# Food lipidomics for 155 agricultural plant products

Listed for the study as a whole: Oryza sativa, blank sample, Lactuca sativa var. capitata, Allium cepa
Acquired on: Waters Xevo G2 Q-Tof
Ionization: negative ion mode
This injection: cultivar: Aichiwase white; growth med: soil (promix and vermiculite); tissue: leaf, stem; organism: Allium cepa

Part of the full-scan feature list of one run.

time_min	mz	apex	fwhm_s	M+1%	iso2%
5.75	669.445	4.0e2	2	-	-
5.75	696.465	3.8e2	2	-	-
5.75	670.446	3.4e2	3	-	-
5.75	718.586	3.2e2	2	-	-
5.75	503.445	2.2e2	6	-	-
5.76	765.625	8.3e2	3	-	-
5.76	1014.561	3.6e2	1	-	-
5.76	955.723	3.7e2	2	-	-
5.76	968.582	2.7e2	5	-	-
5.76	101.933	2.5e2	1	-	-
5.76	887.666	4.6e2	4	-	-
5.76	134.035	4.4e2	2	-	-
5.76	826.626	3.8e2	3	-	-
5.76	884.644	2.2e2	3	-	-
5.76	769.626	2.2e2	2	-	-
5.77	939.538	5.5e2	6	-	-
5.77	1002.753	4.8e2	3	93	-
5.77	142.887	2.7e2	2	-	-
5.77	195.811	7.8e2	3	-	-
5.77	910.596	7.4e2	3	53	-
5.77	859.624	5.1e2	2	-	-
5.77	695.472	4.2e2	1	-	-
5.77	159.979	3.3e2	8	-	-
5.77	696.469	3.2e2	2	-	-
5.77	1074.736	2.4e2	4	-	-
5.77	673.469	2.0e2	3	-	-
5.78	799.615	6.4e2	3	-	-
5.78	910.578	6.3e2	3	-	-
5.78	956.721	3.9e2	2	-	-
5.79	197.806	7.1e2	2	-	-
5.79	912.553	4.0e2	3	-	-
5.79	142.883	4.0e2	2	-	-
5.79	107.024	2.1e2	2	-	-
5.80	856.615	5.5e2	2	-	-
5.80	826.597	5.1e2	2	-	-
5.80	320.715	3.0e2	3	-	-
5.80	1073.729	2.9e2	4	-	-
5.80	814.633	8.1e2	2	-	-
5.80	219.951	3.9e2	2	-	-
5.81	907.660	2.6e2	3	-	-
5.81	940.700	3.8e2	4	37	-
5.81	1002.770	2.5e2	2	-	-
5.81	1131.697	3.6e2	5	72	-
5.82	603.532	2.9e2	2	-	-
5.82	802.560	6.9e2	5	-	-
5.82	1096.738	3.6e2	2	-	-
5.82	951.504	3.6e2	2	-	-
5.82	559.459	3.1e2	4	-	-
5.83	1069.710	7.4e2	5	81	67
5.83	799.612	7.3e2	1	-	-
5.83	886.645	6.9e2	3	-	-
5.83	828.565	2.3e2	7	-	-
5.83	767.662	8.1e2	2	-	-
5.83	768.646	7.2e2	4	48	-
5.83	798.600	6.0e2	4	-	-
5.83	860.643	3.7e2	2	-	-
5.83	571.478	2.7e2	4	-	-
5.83	1204.509	2.3e2	3	-	-
5.83	821.625	2.1e2	6	-	-
5.83	669.453	4.6e2	11	-	-
5.86	796.631	5.8e2	3	-	-
5.86	766.652	5.5e2	7	-	-
5.86	688.605	5.0e2	4	57	-
5.86	803.553	4.3e2	3	-	-
5.86	954.528	2.6e2	5	-	-
5.88	856.614	6.3e2	12	-	-
5.88	1206.525	3.9e2	9	-	-
5.88	900.533	2.8e2	7	-	-
5.88	811.619	2.5e2	5	-	-
5.89	1204.529	6.4e2	14	-	-
5.89	320.710	2.5e2	12	-	-
5.91	856.604	7.3e2	7	-	-
5.91	762.595	6.1e2	6	-	-
5.91	665.630	5.2e2	8	-	-
5.91	159.976	5.0e2	6	-	-
5.91	1203.504	3.8e2	6	-	-
5.91	106.044	3.2e2	8	-	-
5.91	846.638	3.0e2	6	-	-
5.91	101.934	2.1e2	7	-	-
5.93	144.883	3.0e2	10	-	-
5.93	320.715	2.8e2	12	-	-
5.95	900.661	8.2e2	8	-	-
5.95	142.882	7.9e2	10	-	-
5.95	732.613	4.6e2	4	-	-
5.95	697.485	3.0e2	19	-	-
5.95	221.845	2.9e2	7	-	-
5.95	187.941	2.3e2	20	-	-
5.97	581.457	7.5e2	8	-	-
5.97	868.597	5.0e2	6	-	-
5.97	1205.516	4.5e2	12	-	-
5.97	672.468	3.5e2	13	-	-
5.97	199.808	3.0e2	12	-	-
6.00	924.595	8.0e2	7	-	-
6.00	695.468	6.0e2	15	55	-
6.00	894.618	5.6e2	6	-	-
6.00	974.554	2.3e2	10	-	-
6.04	622.469	4.3e2	4	-	-
6.04	927.555	3.1e2	5	-	-
6.06	195.811	4.4e2	18	-	-
6.08	670.451	2.6e2	9	-	-
6.10	872.565	5.8e2	7	-	-
6.10	1081.757	3.4e2	6	-	-
6.10	955.707	2.8e2	7	-	-
6.10	732.627	2.8e2	8	-	-
6.10	812.636	2.7e2	9	-	-
6.10	989.503	2.2e2	7	-	-
6.13	750.669	4.7e2	5	-	-
6.13	824.625	2.1e2	5	-	-
6.13	911.630	2.1e2	7	-	-
6.14	742.663	5.4e2	7	-	-
6.15	437.434	3.9e2	8	-	-
6.15	127.048	2.4e2	3	-	-
6.17	902.660	3.4e2	7	-	-
6.18	602.510	3.2e2	4	-	-
6.18	939.531	3.0e2	4	-	-
6.19	806.620	6.5e2	4	-	-
6.19	100.930	6.9e2	10	-	-
6.19	616.528	6.5e2	6	38	-
6.19	615.505	5.0e2	5	-	-
6.19	741.637	3.3e2	3	-	-
6.19	828.648	3.3e2	5	-	-
6.20	195.808	7.4e2	4	-	-
6.20	798.669	6.3e2	6	-	-
6.21	853.659	4.4e2	6	-	-
6.21	802.564	4.3e2	4	-	-
6.22	934.716	7.3e2	3	63	-
6.22	320.716	3.9e2	8	-	-
6.22	898.727	3.8e2	3	-	-
6.22	900.538	3.6e2	5	-	-
6.22	862.681	2.7e2	3	-	-
6.23	322.714	5.7e2	5	-	-
6.23	914.680	5.4e2	5	-	-
6.24	914.694	7.3e2	3	41	-
6.24	195.806	7.2e2	3	-	-
6.24	945.738	6.7e2	3	-	-
6.24	899.546	4.9e2	3	-	-
6.24	123.054	2.3e2	6	-	-
6.24	886.680	8.1e2	3	37	-
6.24	669.452	4.6e2	7	-	-
6.24	853.647	4.1e2	3	-	-
6.24	697.469	3.2e2	4	-	-
6.24	142.882	3.2e2	5	-	-
6.24	693.441	2.8e2	3	-	-
6.24	899.527	3.9e2	6	-	-
6.24	187.941	2.4e2	4	-	-
6.24	745.641	2.1e2	1	-	-
6.25	144.881	5.6e2	2	-	-
6.25	856.605	5.1e2	8	57	-
6.25	915.686	4.4e2	4	-	-
6.25	939.546	3.9e2	3	-	-
6.25	423.418	3.8e2	2	-	-
6.25	968.594	2.6e2	2	-	-
6.26	872.621	6.4e2	3	-	-
6.26	599.504	4.7e2	1	-	-
6.26	996.697	3.3e2	3	-	-
6.26	180.836	8.0e2	2	-	-
6.26	872.567	3.3e2	3	-	-
6.27	902.670	3.7e2	1	-	-
6.27	843.616	3.1e2	2	-	-
6.27	221.839	3.9e2	5	-	-
6.27	107.024	2.1e2	2	-	-
6.28	599.492	5.5e2	2	-	-
6.28	937.532	4.6e2	4	-	-
6.29	221.842	2.9e2	3	-	-
6.29	320.717	2.2e2	3	-	-
6.29	160.840	2.0e2	3	-	-
6.29	915.696	4.8e2	7	-	-
6.29	153.868	2.5e2	4	-	-
6.30	531.407	3.2e2	4	-	-
6.30	826.557	2.4e2	3	-	-
6.30	159.973	2.4e2	4	-	-
6.30	1057.760	8.5e2	5	76	-
6.30	672.461	4.2e2	2	-	-
6.30	875.649	3.4e2	5	-	-
6.30	559.474	3.2e2	3	-	-
6.30	587.500	5.9e2	2	-	-
6.30	144.880	4.5e2	7	-	-
6.31	669.444	6.1e2	5	-	-
6.31	1047.722	3.2e2	2	-	-
6.31	134.034	2.9e2	13	-	-
6.32	798.672	5.4e2	5	-	-
6.32	600.499	4.4e2	2	-	-
6.32	802.560	4.3e2	5	-	-
6.32	697.482	3.3e2	4	-	-
6.32	219.843	3.3e2	3	-	-
6.33	826.624	4.9e2	5	-	-
6.33	696.488	4.0e2	2	-	-
6.33	829.648	3.1e2	4	-	-
6.33	1557.062	2.8e2	2	-	-
6.34	749.637	6.9e2	4	-	-
6.34	743.650	4.2e2	4	-	-
6.34	672.479	3.4e2	3	-	-
6.34	808.635	6.9e2	3	-	-
6.34	716.634	6.1e2	6	-	-
6.34	139.005	3.1e2	5	-	-
6.35	138.024	7.0e2	3	-	-
6.35	743.671	3.3e2	5	-	-
6.35	485.279	3.7e2	2	-	-
6.35	857.620	2.5e2	4	-	-
6.36	911.684	4.7e2	6	55	-
6.36	116.929	2.0e2	5	-	-
6.37	911.699	3.7e2	4	70	64
6.37	182.840	3.0e2	3	-	-
6.37	1442.923	2.9e2	11	-	-
6.37	130.037	2.1e2	5	-	-
6.38	618.480	5.6e2	3	-	-
6.38	142.881	4.6e2	3	-	-
6.38	558.483	3.4e2	6	-	-
6.38	187.935	2.9e2	5	-	-
6.39	755.651	5.0e2	5	-	-
6.39	692.657	3.9e2	5	-	-
6.39	656.557	2.7e2	5	-	-
6.39	873.692	2.2e2	7	-	-
6.41	852.646	8.4e2	4	-	-
6.41	937.529	4.9e2	8	-	-
6.41	672.468	4.4e2	9	-	-
6.41	497.452	4.2e2	4	-	-
6.41	144.922	3.3e2	4	-	-
6.42	1441.916	4.5e2	12	-	-
6.42	872.643	4.3e2	6	-	-
6.42	696.480	3.8e2	5	-	-
6.42	221.840	2.2e2	6	-	-
6.44	951.511	2.2e2	6	-	-
6.45	195.814	5.8e2	10	-	-
6.48	826.560	6.6e2	10	-	-
6.48	673.478	2.5e2	6	-	-
6.50	1145.033	6.2e2	4	-	-
6.50	938.617	2.4e2	8	-	-
6.51	734.347	6.9e2	8	54	-
6.51	322.717	4.8e2	11	-	-
6.51	953.635	2.7e2	9	-	-
6.52	142.882	5.4e2	7	-	-
6.57	952.636	2.7e2	8	-	-
6.58	764.621	6.1e2	7	-	-
6.58	320.714	5.8e2	12	-	-
6.58	763.598	5.6e2	3	-	-
6.58	623.478	4.6e2	3	-	-
6.58	671.537	3.4e2	5	-	-
6.58	134.893	2.8e2	11	-	-
6.58	136.051	2.6e2	10	-	-
6.58	857.668	2.3e2	6	-	-
6.59	219.841	5.6e2	11	-	-
6.59	696.477	4.2e2	2	-	-
6.59	655.500	2.5e2	3	-	-
6.60	732.653	7.6e2	3	-	-
6.60	843.589	7.1e2	4	-	-
6.60	792.640	4.3e2	4	56	-
6.60	106.040	2.2e2	7	-	-
6.61	199.804	5.5e2	6	-	-
6.61	144.884	4.2e2	2	-	-
6.61	1446.939	2.7e2	6	-	-
6.62	146.876	2.6e2	7	-	-
6.63	670.447	4.5e2	4	-	-
6.63	843.607	2.6e2	3	-	-
6.63	219.845	3.5e2	4	-	-
6.63	322.707	3.2e2	5	-	-
6.63	160.840	3.2e2	2	-	-
6.64	917.697	4.7e2	2	-	-
6.64	570.489	3.1e2	3	-	-
6.64	799.690	2.1e2	2	-	-
6.64	555.488	2.0e2	4	-	-
6.65	842.591	7.0e2	18	-	-
6.65	782.684	3.4e2	3	69	-
6.65	877.666	3.2e2	5	-	-
6.65	157.927	2.5e2	3	-	-
6.65	671.533	2.3e2	2	-	-
6.66	144.880	3.6e2	3	-	-
6.66	142.885	2.9e2	3	-	-
6.66	137.006	2.5e2	2	-	-
6.66	569.491	7.4e2	3	-	-
6.66	856.624	3.9e2	2	-	-
6.66	697.481	3.0e2	3	-	-
6.67	695.466	7.3e2	14	-	-
6.67	123.057	3.0e2	3	-	-
6.67	799.673	2.5e2	3	-	-
6.67	107.025	2.3e2	1	-	-
6.67	106.044	2.2e2	4	-	-
6.68	555.480	2.6e2	2	-	-
6.68	938.543	7.8e2	2	-	-
6.68	144.883	4.1e2	3	-	-
6.68	972.762	2.4e2	1	-	-
6.68	451.452	3.3e2	2	-	-
6.68	872.640	2.2e2	3	-	-
6.69	1465.924	2.4e2	2	-	-
6.69	931.686	4.5e2	2	-	-
6.69	116.024	4.2e2	2	-	-
6.69	101.932	3.1e2	2	-	-
6.69	157.926	2.3e2	2	-	-
6.70	696.462	5.1e2	4	-	-
6.71	569.498	4.9e2	2	-	-
6.71	938.524	4.6e2	1	-	-
6.71	851.626	3.5e2	2	-	-
6.71	922.667	2.3e2	2	-	-
6.71	142.882	3.8e2	1	-	-
6.71	951.524	2.8e2	2	-	-
6.71	219.842	5.2e2	2	-	-
6.71	973.773	3.1e2	2	-	-
6.72	320.718	3.8e2	2	-	-
6.72	123.057	2.7e2	5	-	-
6.72	1541.905	2.1e2	3	-	-
6.73	748.621	2.7e2	2	-	-
6.73	199.808	2.3e2	2	-	-
6.73	162.837	4.0e2	2	-	-
6.73	134.893	3.3e2	2	-	-
6.73	1465.915	2.8e2	3	-	-
6.73	231.931	2.3e2	1	-	-
6.74	187.939	7.0e2	1	-	-
6.74	672.470	6.8e2	3	-	-
6.75	451.455	6.6e2	3	-	-
6.75	849.621	4.3e2	3	-	-
6.75	904.669	2.7e2	3	-	-
6.75	127.053	2.6e2	3	-	-
6.75	670.449	3.8e2	1	-	-
6.75	157.934	2.7e2	2	-	-
6.76	697.484	6.3e2	2	47	-
6.76	322.715	3.5e2	4	-	-
6.76	855.677	2.6e2	2	-	-
6.76	452.452	2.6e2	4	-	-
6.76	857.612	2.4e2	4	-	-
6.76	139.005	2.1e2	1	-	-
6.76	868.693	4.3e2	2	-	-
6.76	1441.922	4.0e2	2	-	-
6.76	748.609	3.2e2	3	-	-
6.76	942.720	2.8e2	2	-	-
6.76	1466.920	2.3e2	4	-	-
6.76	772.670	2.0e2	2	-	-
6.76	928.514	4.6e2	4	-	-
6.76	927.532	3.6e2	1	-	-
6.77	673.474	3.6e2	5	-	-
6.77	943.493	2.0e2	2	-	-
6.77	783.595	3.9e2	2	-	-
6.77	1419.935	3.5e2	2	-	-
6.77	741.474	3.0e2	3	-	-
6.77	174.955	2.9e2	3	-	-
6.77	134.035	2.7e2	4	-	-
6.78	951.521	8.4e2	2	-	-
6.78	693.445	7.4e2	5	-	-
6.78	892.701	2.5e2	2	-	-
6.78	608.485	2.5e2	2	-	-
6.78	883.657	2.4e2	2	-	-
6.78	144.924	2.0e2	2	-	-
6.78	856.607	6.5e2	4	-	-
6.78	826.691	6.0e2	5	-	-
6.78	955.534	5.1e2	1	-	-
6.78	864.683	4.4e2	1	-	-
6.78	648.514	3.8e2	2	-	-
6.78	856.711	3.7e2	3	-	-
6.78	619.495	3.3e2	2	-	-
6.79	648.502	6.1e2	2	-	-
6.79	913.723	4.3e2	2	-	-
6.79	697.476	3.8e2	4	-	-
6.79	1448.964	3.6e2	2	-	-
6.79	809.478	3.1e2	3	-	-
6.79	929.498	2.9e2	2	-	-
6.79	101.935	2.5e2	4	-	-
6.79	863.681	6.3e2	3	47	-
6.79	869.563	6.0e2	4	-	-
6.79	862.674	5.2e2	1	-	-
6.79	881.669	3.8e2	3	-	-
6.79	854.655	2.8e2	3	-	-
6.79	257.819	6.3e2	3	-	-
6.79	872.574	6.1e2	3	-	-
6.79	869.690	3.6e2	2	-	-
6.79	826.561	3.2e2	6	-	-
6.79	245.947	2.5e2	3	-	-
6.79	259.814	2.4e2	3	-	-
6.80	602.523	6.0e2	2	-	-
6.80	810.514	5.1e2	1	-	-
6.80	694.445	5.0e2	2	-	-
6.80	693.460	5.0e2	4	-	-
6.80	811.498	7.4e2	2	-	-
6.80	144.882	6.4e2	3	-	-
6.80	930.484	4.0e2	4	-	-
6.80	177.902	3.9e2	3	-	-
6.80	941.475	3.7e2	2	-	-
6.80	746.642	2.6e2	2	-	-
6.80	975.550	2.3e2	3	-	-
6.80	890.702	2.3e2	3	-	-
6.81	940.550	6.2e2	2	-	-
6.81	927.504	5.2e2	3	90	-
6.81	587.502	3.3e2	2	-	-
6.81	134.897	5.0e2	3	-	-
6.81	714.512	4.0e2	2	-	-
6.81	187.942	3.9e2	1	-	-
6.81	162.840	3.8e2	2	-	-
6.81	692.431	2.4e2	5	-	-
6.81	485.278	2.3e2	2	-	-
6.82	139.004	5.5e2	1	-	-
6.82	231.930	4.0e2	6	-	-
6.82	612.537	3.2e2	3	-	-
6.82	977.550	2.8e2	2	-	-
6.82	560.437	8.2e2	4	-	-
6.82	640.325	4.8e2	2	-	-
6.82	826.570	4.0e2	2	-	-
6.82	322.711	2.9e2	3	-	-
6.82	801.684	2.6e2	2	-	-
6.82	1544.924	2.5e2	2	-	-
6.82	775.686	2.3e2	1	-	-
6.83	826.707	4.7e2	2	-	-
6.83	843.580	4.5e2	2	-	-
